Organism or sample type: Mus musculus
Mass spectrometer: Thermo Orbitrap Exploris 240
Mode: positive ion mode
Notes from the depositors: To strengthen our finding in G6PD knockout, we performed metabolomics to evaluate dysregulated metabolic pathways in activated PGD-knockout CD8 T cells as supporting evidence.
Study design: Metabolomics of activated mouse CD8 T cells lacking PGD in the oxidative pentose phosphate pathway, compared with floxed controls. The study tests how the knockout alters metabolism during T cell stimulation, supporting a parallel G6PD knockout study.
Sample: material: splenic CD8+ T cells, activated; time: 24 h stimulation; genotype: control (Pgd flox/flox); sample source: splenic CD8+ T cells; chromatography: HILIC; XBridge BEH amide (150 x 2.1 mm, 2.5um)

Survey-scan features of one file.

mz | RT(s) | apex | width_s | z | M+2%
660.908 | 922 | 3.3e5 | 21 | - | -
556.923 | 922 | 2.3e5 | 20 | - | -
418.892 | 922 | 1.7e5 | 14 | - | -
525.922 | 922 | 1.3e5 | 12 | - | -
537.903 | 922 | 1.2e5 | 7 | - | -
640.905 | 922 | 1.2e5 | 10 | - | -
419.882 | 922 | 1.1e5 | 7 | - | -
543.875 | 922 | 1.1e5 | 7 | - | -
676.882 | 922 | 1.0e5 | 7 | - | -
522.926 | 922 | 1.0e5 | 6 | - | -
555.856 | 922 | 9.7e4 | 8 | - | -
508.847 | 922 | 8.4e4 | 8 | - | -
594.879 | 923 | 1.7e5 | 16 | - | -
554.867 | 923 | 1.7e5 | 12 | - | -
506.868 | 923 | 1.7e5 | 26 | - | -
490.893 | 923 | 1.6e5 | 13 | - | -
662.887 | 923 | 1.5e5 | 11 | - | -
317.916 | 923 | 1.2e5 | 15 | - | -
208.938 | 923 | 1.2e5 | 13 | - | -
684.869 | 923 | 1.1e5 | 11 | - | -
636.947 | 924 | 5.0e5 | 22 | - | -
500.895 | 924 | 4.0e5 | 17 | - | -
541.897 | 924 | 3.4e5 | 17 | - | -
435.932 | 924 | 2.3e5 | 21 | - | -
566.889 | 924 | 1.8e5 | 22 | - | -
454.876 | 924 | 1.6e5 | 15 | - | -
588.870 | 924 | 1.5e5 | 10 | - | -
571.418 | 924 | 1.4e5 | 10 | - | -
559.850 | 924 | 1.4e5 | 11 | - | -
542.885 | 924 | 1.4e5 | 12 | - | -
487.848 | 924 | 1.2e5 | 9 | - | -
549.883 | 924 | 1.1e5 | 9 | - | -
566.924 | 924 | 1.1e5 | 6 | - | -
513.865 | 924 | 9.0e4 | 9 | - | -
476.934 | 925 | 6.8e5 | 18 | - | -
489.904 | 925 | 2.0e5 | 15 | - | -
412.884 | 925 | 1.8e5 | 12 | - | -
501.885 | 925 | 1.6e5 | 11 | - | -
652.845 | 925 | 1.5e5 | 10 | - | -
720.929 | 925 | 1.4e5 | 13 | - | -
